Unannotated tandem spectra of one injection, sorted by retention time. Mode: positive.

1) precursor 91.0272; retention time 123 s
88.0235	100
79.0206	22
88.0834	16
88.0646	7

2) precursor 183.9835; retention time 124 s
97.9655	100
141.9565	80
113.9619	61
159.9670	55
144.0002	53
142.0603	42
162.0089	35
123.0446	34
142.9573	33
161.9683	31
115.9654	29
97.9908	27
116.9694	25
84.9549	23
179.9857	23
119.0815	22
131.9726	22
160.0010	21
152.0754	20
160.9705	17
177.9911	15
138.9359	3

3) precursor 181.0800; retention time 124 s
97.9664	100
141.9557	94
159.9672	88
95.9706	51
178.1104	45
150.0013	35
115.9782	33
122.0214	32
177.9804	28
123.0799	27
131.9714	27
119.0489	26
130.9652	26
139.9829	26
165.0874	22

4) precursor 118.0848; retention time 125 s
118.0852	100
99.9427	35
97.0329	13

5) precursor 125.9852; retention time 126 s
84.9600	100
115.0275	40
88.0237	21
125.9815	21
97.9910	17

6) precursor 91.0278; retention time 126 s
88.0226	100
79.0180	57
88.8968	43
87.9566	18

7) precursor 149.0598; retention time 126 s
99.0189	100
118.0038	71
130.0025	58
122.0127	51
132.0012	46
105.0359	25

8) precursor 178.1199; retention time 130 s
178.1222	100
147.0434	52
139.9619	28
144.0433	28
150.0185	26
143.1120	23
97.9713	22
143.0193	21
164.9880	21
132.0025	20
144.0028	18
128.9462	18
159.9685	12
146.8483	5
170.1342	3

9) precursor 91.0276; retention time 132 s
79.0211	100
81.5221	36
88.0238	32

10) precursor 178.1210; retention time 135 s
178.1195	100
150.0114	30
131.9978	27
117.0210	27
98.0184	24
99.0010	24
167.9708	19
158.9643	18
119.0425	17
153.9788	15
129.8574	15
114.1403	8

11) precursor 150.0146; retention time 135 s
150.0111	100
146.0327	55
127.0099	39
131.9339	34
132.0161	33
88.0106	27
131.9978	27
84.9622	24
134.9443	12

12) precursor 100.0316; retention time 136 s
79.0144	100
95.5233	72
89.0130	61
83.0112	48
90.5273	15

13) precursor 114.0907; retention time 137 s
112.0348	100

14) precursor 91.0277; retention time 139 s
88.0254	100
79.0145	99
89.5220	42
88.1468	17

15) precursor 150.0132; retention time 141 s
150.0096	100
84.9605	43
132.0002	38
146.0267	32
128.0224	30

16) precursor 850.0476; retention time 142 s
808.0107	100
807.9962	50
850.0549	43
676.0185	42
497.2164	33
606.7612	33
753.4069	33
337.9496	33
489.1245	32
228.9059	31
523.9586	30
449.9097	27
432.1432	26
808.0929	24
810.9953	24
350.1168	22
736.1231	22
714.9785	20
770.9133	20
696.9888	19
568.9217	19
776.1933	19
808.1899	18
449.7664	17
580.2769	17
399.0645	17
441.2906	17
670.1355	17

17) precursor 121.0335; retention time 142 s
88.0223	100
86.0044	40
97.0252	33
115.9987	32
79.0186	32
106.0284	25
97.9890	22

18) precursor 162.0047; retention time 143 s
139.9825	100
162.0034	69
143.9980	51
85.9547	47
97.9858	40
153.9592	40
117.0470	38
147.0242	33
98.9873	30
140.9821	25
154.9623	18

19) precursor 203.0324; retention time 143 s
162.0072	100
98.0146	55
93.0470	49
84.9572	47
187.0058	47
198.1439	44
97.9930	43
143.9981	41
180.0160	41
163.0024	39
180.9420	36
144.9873	35
146.9640	34
175.9577	26
189.9066	17

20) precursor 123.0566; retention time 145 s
91.0292	100
120.0379	54
88.0218	49
100.0324	49
109.0399	33
110.9978	31
99.9149	9

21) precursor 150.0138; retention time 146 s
150.0105	100
140.9395	54
107.0892	49
148.0430	47
133.0619	45
124.9883	35
107.0481	25
131.9978	23

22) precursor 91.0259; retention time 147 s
79.0162	100
88.0225	69
79.5223	55
81.5130	49
85.7372	15

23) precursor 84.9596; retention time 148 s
84.9592	100
81.5919	3

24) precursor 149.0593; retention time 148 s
149.0571	100
90.9819	57
110.0053	39
134.9352	33
132.0002	31

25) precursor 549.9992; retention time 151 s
531.5024	100
519.0193	64
462.9516	52
537.9794	52
133.9670	48
540.5137	48
498.4705	46
246.9258	42
338.9003	40
350.3882	39
331.1213	36
519.5085	35
490.8448	34
449.0919	32
538.4959	32
433.4787	31
295.1980	31
536.4405	31
337.1131	29
346.7214	29
509.3191	29
424.1100	28
306.2043	28
448.2497	28
526.9910	28
297.2817	27
470.9759	27
545.9484	27

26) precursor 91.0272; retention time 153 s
88.0209	100
88.0834	13
87.9976	13

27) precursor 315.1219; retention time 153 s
149.0626	100
126.9584	31
258.0724	24
226.8591	22
247.0851	22
123.1174	22
273.9642	22
291.0085	21
296.9973	20
105.0390	17
229.0230	17
224.9768	16
194.9943	15
150.0671	13
303.1785	12
305.7870	11
272.9484	10
309.1122	10

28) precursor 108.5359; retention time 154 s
95.0110	100
97.0270	66
87.0027	49

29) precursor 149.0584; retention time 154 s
130.0046	100
124.9993	61
132.0023	47
84.9622	30

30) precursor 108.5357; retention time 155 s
96.0104	100
87.0034	68
98.8546	38
96.0621	21

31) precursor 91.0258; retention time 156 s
79.0169	100
88.0217	64
81.5183	57
88.1224	23

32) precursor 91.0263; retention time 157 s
76.6156	100
88.0212	56
79.0197	54
88.5241	52

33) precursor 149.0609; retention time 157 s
131.0084	100
127.0120	89
78.9861	75
130.0069	72
131.9817	69
105.0358	68
132.0000	68
149.0605	65

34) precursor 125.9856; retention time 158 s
84.9605	100
115.0467	58
115.0318	53
102.9680	50
125.9836	46
97.0114	30
110.0030	13

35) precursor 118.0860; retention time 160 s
118.0860	100
99.0464	17

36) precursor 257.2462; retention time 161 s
84.9586	100
235.0031	93
86.1058	90
99.0445	90
233.0387	88
215.0408	83
216.0477	80
182.9717	73
244.9275	62
109.1002	60
240.1506	60
239.2028	58
240.1784	53
241.2177	47

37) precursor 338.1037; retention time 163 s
338.1041	100
247.2038	79
314.6908	79
297.0727	73
162.0798	70
275.1203	57
243.0334	53
181.0461	46
238.1923	45
313.2079	44
321.2520	42
297.1001	41
323.8797	41
294.9283	40
184.9129	36
276.0840	35
237.8733	34
319.2989	34

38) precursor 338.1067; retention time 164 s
338.1047	100
85.0337	52
304.1725	48
313.1936	47
256.9271	46
300.1848	42
255.9403	40
336.2703	40
207.7803	38
277.9233	38
279.2638	38
278.8951	35
333.2515	34
200.0312	31
317.0506	30
323.1465	27
319.1921	23
307.0290	13
307.0708	10
201.8968	8

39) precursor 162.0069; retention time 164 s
139.9791	100
150.0719	71
105.0338	60
91.0538	58
144.0002	50
125.9814	46
97.9909	45
84.9622	38
122.0214	38
145.0326	30
99.9625	29
149.9696	25

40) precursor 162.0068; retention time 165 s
147.0385	100
151.0622	89
157.0228	74
140.0253	72
115.0745	70
124.9927	69
160.0513	69
84.9606	66
139.9806	62
143.9976	60
121.9445	55

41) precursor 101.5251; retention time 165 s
79.0157	100
88.0225	35
84.9604	28
97.0290	25

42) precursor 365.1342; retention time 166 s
365.1371	100
195.1136	50
282.0847	37
202.9065	35
202.0494	31
319.9314	31
163.1037	26
284.0747	25
82.0253	24
227.0957	24
283.1005	24
274.9619	22
329.3186	22
233.0719	21
176.9927	21
228.9778	19
235.9181	19
253.0893	19
298.1734	18
300.6913	16
342.6579	12
345.2496	11
299.2591	10

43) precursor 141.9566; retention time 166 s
82.0253	100
141.9537	82
115.9783	63
113.9725	50
112.9921	49
120.9390	42
97.9712	42
100.9308	30
113.9555	29

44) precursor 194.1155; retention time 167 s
151.9823	100
152.9027	88
156.9631	85
133.0688	73
170.0071	73
141.0457	70
169.9734	67
183.1465	49
189.8544	46

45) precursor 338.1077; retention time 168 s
338.1077	100
246.9226	85
202.0156	67
260.0786	64
278.9518	62
218.0333	58
276.0708	56
313.1341	55
303.0747	54
333.0413	54
229.9988	52
194.0794	44
310.1792	41
175.1306	40
250.0468	38
128.8446	34
336.2305	32
280.9041	26
291.9113	25
199.2562	24
334.2068	22

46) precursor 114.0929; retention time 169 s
103.5215	100
97.6861	84
82.5392	75

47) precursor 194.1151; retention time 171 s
169.9657	100
95.0460	83
80.0017	82
175.0254	78
154.0726	75
171.0637	75
151.9409	68
164.9930	68
135.0470	67
102.9681	58
187.9474	38
134.9974	25

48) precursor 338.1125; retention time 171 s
338.1076	100
319.2776	61
241.1282	53
190.0544	50
331.2155	44
143.9932	43
317.1996	43
153.0724	42
329.9649	40
159.9659	38
205.0046	37
278.0197	37
292.9142	34
267.9760	32
307.0397	32
227.0599	30
265.1556	29
281.0508	27
313.9049	26
233.0599	25
336.1867	15
294.9454	5

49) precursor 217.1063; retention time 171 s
148.9927	100
113.9874	98
111.0439	92
204.0607	91
213.0167	77
197.0171	74
194.9500	71
174.0825	68
125.9815	64
130.9949	62
195.0693	59
200.9969	48

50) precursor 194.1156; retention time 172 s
178.0100	100
135.0484	91
176.0580	89
178.2036	81
152.9780	70
153.9741	65
168.0174	60
136.0691	56
152.9442	46
177.0194	37

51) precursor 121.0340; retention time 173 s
97.0270	100
97.9917	90
84.9606	69
103.0530	25
91.0730	22

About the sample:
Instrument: maXis
Method: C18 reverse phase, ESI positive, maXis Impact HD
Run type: blank
Dataset: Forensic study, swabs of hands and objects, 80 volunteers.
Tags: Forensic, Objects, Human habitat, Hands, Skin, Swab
